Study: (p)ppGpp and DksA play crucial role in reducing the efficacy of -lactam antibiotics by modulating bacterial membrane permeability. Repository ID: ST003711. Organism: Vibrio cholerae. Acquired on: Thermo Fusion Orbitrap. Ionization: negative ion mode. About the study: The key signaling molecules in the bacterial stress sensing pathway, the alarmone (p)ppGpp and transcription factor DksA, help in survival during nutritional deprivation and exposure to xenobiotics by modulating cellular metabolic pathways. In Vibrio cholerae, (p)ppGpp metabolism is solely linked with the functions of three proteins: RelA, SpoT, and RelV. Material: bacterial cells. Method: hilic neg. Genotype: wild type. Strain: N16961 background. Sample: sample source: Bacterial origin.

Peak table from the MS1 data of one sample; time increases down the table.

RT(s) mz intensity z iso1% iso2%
133 782.2846 6.7e3 - - -
133 232.0827 6.7e3 - - -
134 220.0018 4.8e4 - - -
134 284.8635 4.7e4 - - -
134 282.8664 3.9e4 - - -
134 155.8655 3.7e4 - - -
134 117.9285 3.4e4 - - -
134 387.0908 3.4e4 - - -
134 556.4919 3.3e4 - - -
134 96.9696 3.3e4 - - -
134 119.9469 3.1e4 - - -
134 466.5853 2.7e4 - - -
134 392.6529 2.4e4 - - -
134 540.5180 2.4e4 - - -
134 390.6556 2.3e4 - - -
134 542.5154 2.3e4 - - -
134 464.5880 2.2e4 - - -
134 221.9501 2.2e4 - - -
134 420.2507 2.1e4 - - -
134 538.5209 2.1e4 - - -
134 630.4248 2.0e4 - - -
134 240.7933 2.0e4 - - -
134 240.9240 1.9e4 - - -
134 560.4864 1.8e4 - - -
134 614.4507 1.8e4 - - -
134 616.4483 1.7e4 - - -
134 690.3806 1.6e4 - - -
134 685.1742 1.5e4 - - -
134 688.3836 1.4e4 - - -
134 388.6583 1.4e4 - - -
134 98.9667 1.3e4 - - -
134 286.8605 1.3e4 - - -
134 628.4274 1.3e4 - - -
134 118.9268 1.2e4 - - -
134 204.0278 1.2e4 - - -
134 686.3862 1.1e4 - - -
134 600.3900 1.1e4 - - -
134 390.2945 1.1e4 - - -
134 300.7490 1.1e4 - - -
134 231.0446 1.0e4 - - -
134 394.6500 9.9e3 - - -
134 230.1035 9.9e3 - - -
134 988.1091 9.5e3 - - -
134 612.4537 9.5e3 - - -
134 462.5910 9.0e3 - - -
134 618.4453 8.9e3 - - -
134 450.6114 8.5e3 - - -
134 986.1114 8.5e3 - - -
134 990.1059 8.4e3 - - -
134 552.4977 8.4e3 - - -
134 175.0611 7.9e3 - - -
134 717.5274 7.8e3 - - -
134 159.1025 7.6e3 - - -
134 710.3492 7.6e3 - - -
134 201.1132 7.6e3 - - -
134 238.0489 7.3e3 - - -
134 562.4838 7.2e3 - - -
134 536.5240 6.3e3 - - -
134 262.0934 5.9e3 - - -
134 118.0409 5.7e3 - - -
134 155.0713 5.5e3 - - -
134 163.0763 4.9e3 - - -
136 110.9756 4.8e4 - - -
136 205.9861 3.2e4 - - -
136 434.0044 3.0e4 - - -
136 80.9650 3.0e4 - - -
136 197.9543 2.9e4 - - -
136 179.9833 2.6e4 - - -
136 283.0128 2.3e4 - - -
136 436.0016 2.2e4 - - -
136 71.0137 1.9e4 - - -
136 186.0771 1.8e4 - - -
136 112.9879 1.8e4 - - -
136 509.9340 1.7e4 - - -
136 184.9083 1.5e4 - - -
136 468.5826 1.5e4 - - -
136 507.9370 1.4e4 - - -
136 634.4192 1.4e4 - - -
136 692.3778 1.2e4 - - -
136 583.8669 1.2e4 - - -
136 171.0429 1.0e4 - - -
136 190.0121 9.9e3 - - -
136 184.0382 9.7e3 - - -
136 148.0614 9.1e3 - - -
136 322.1146 8.3e3 - - -
136 524.5440 7.4e3 - - -
136 167.8366 7.0e3 - - -
136 154.8686 6.8e3 - - -
136 502.6566 6.5e3 - - -
136 380.8894 5.7e3 - - -
138 181.0273 1.6e4 - - -
138 170.0238 1.3e4 - - -
138 232.9755 1.3e4 - - -
138 192.9586 6.3e3 - - -
138 127.0763 6.2e3 - - -
140 480.1123 3.3e4 - - -
140 418.1105 2.6e4 - - -
140 229.0121 1.3e4 - - -
140 305.8923 1.2e4 - - -
140 99.0450 1.1e4 - - -
140 201.0255 9.8e3 - - -
140 156.8658 8.0e3 - - -
140 215.9050 7.6e3 - - -
140 157.8626 7.1e3 - - -
140 418.3258 6.3e3 - - -
141 218.9833 3.6e4 - - -
141 290.0645 3.3e4 - - -
141 239.9875 3.1e4 - - -
141 255.9615 2.9e4 - - -
141 377.0840 1.8e4 - - -
141 213.1245 1.8e4 - - -
141 243.0279 1.4e4 - - -
141 234.9759 1.3e4 - - -
141 201.8020 1.3e4 - - -
141 220.9804 1.2e4 - - -
141 310.9019 1.2e4 - - -
141 146.0246 1.1e4 - - -
141 307.8894 1.1e4 - - -
141 83.0500 8.4e3 - - -
141 341.0115 7.2e3 - - -
141 108.0215 5.3e3 - - -
143 217.0031 4.6e4 - - -
143 156.0068 4.2e4 - - -
143 378.8049 2.4e4 - - -
143 112.0168 2.4e4 - - -
143 214.9656 2.2e4 - - -
143 302.8751 2.0e4 - - -
143 127.0148 1.9e4 - - -
143 329.0045 1.5e4 - - -
143 255.9354 1.4e4 - - -
143 252.9870 1.4e4 - - -
143 452.7376 1.4e4 - - -
143 304.8723 1.3e4 - - -
143 526.6704 1.2e4 - - -
143 123.9019 9.3e3 - - -
143 317.8486 9.2e3 - - -
143 210.9453 8.9e3 - - -
143 134.8660 8.8e3 - - -
143 360.8337 8.3e3 - - -
143 147.0298 5.9e3 - - -
145 213.8892 3.6e4 - - -
145 417.3225 3.1e4 - - -
145 215.8863 2.6e4 - - -
145 132.8677 2.1e4 - - -
145 376.8076 1.9e4 - - -
145 291.0486 1.4e4 - - -
145 155.0341 1.1e4 - - -
145 271.0210 1.0e4 - - -
145 315.8515 8.2e3 - - -
145 481.1158 6.0e3 - - -
147 422.1068 4.3e4 - - -
147 282.9976 3.9e4 - - -
147 134.8647 1.3e4 - - -
147 189.0339 8.7e3 - - -
149 103.0399 4.1e4 - - -
149 172.9857 3.9e4 - - -
149 164.9538 3.9e4 - - -
149 146.9829 3.6e4 - - -
149 125.0009 2.3e4 - - -
149 171.0276 1.8e4 - - -
149 267.0238 1.4e4 - - -
149 312.8194 1.3e4 - - -
149 414.1268 1.1e4 - - -
149 244.9683 1.0e4 - - -
149 136.9967 5.7e3 - - -
149 507.5813 5.2e3 - - -
150 201.0381 3.6e4 - - -
150 263.0190 2.8e4 - - -
150 311.0986 2.7e4 - - -
150 310.8223 1.5e4 - - -
150 386.7520 1.2e4 - - -
150 195.0874 1.1e4 - - -
150 384.7550 1.1e4 - - -
150 148.9800 1.1e4 - - -
150 219.8455 9.5e3 - - -
150 330.2037 9.3e3 - - -
150 388.7494 8.6e3 - - -
150 261.8926 8.4e3 - - -
150 370.7781 8.2e3 - - -
150 581.8698 7.1e3 - - -
150 366.8745 6.5e3 - - -
150 314.8170 6.3e3 - - -
152 356.1214 4.6e4 1 19 -
152 318.8732 3.6e4 - - -
152 221.0668 3.5e4 - - -
152 259.8164 2.8e4 - - -
152 305.0668 2.2e4 - - -
152 202.9874 1.4e4 - - -
152 176.0022 9.8e3 - - -
152 326.0994 8.8e3 - - -
152 988.1085 8.7e3 - - -
152 189.9759 8.6e3 - - -
152 286.9254 8.5e3 - - -
152 306.8936 8.4e3 - - -
152 141.0920 8.0e3 - - -
152 143.9784 7.6e3 - - -
152 357.7188 7.1e3 - - -
152 247.0450 6.7e3 - - -
152 686.3865 5.8e3 - - -
152 253.8270 5.2e3 - - -
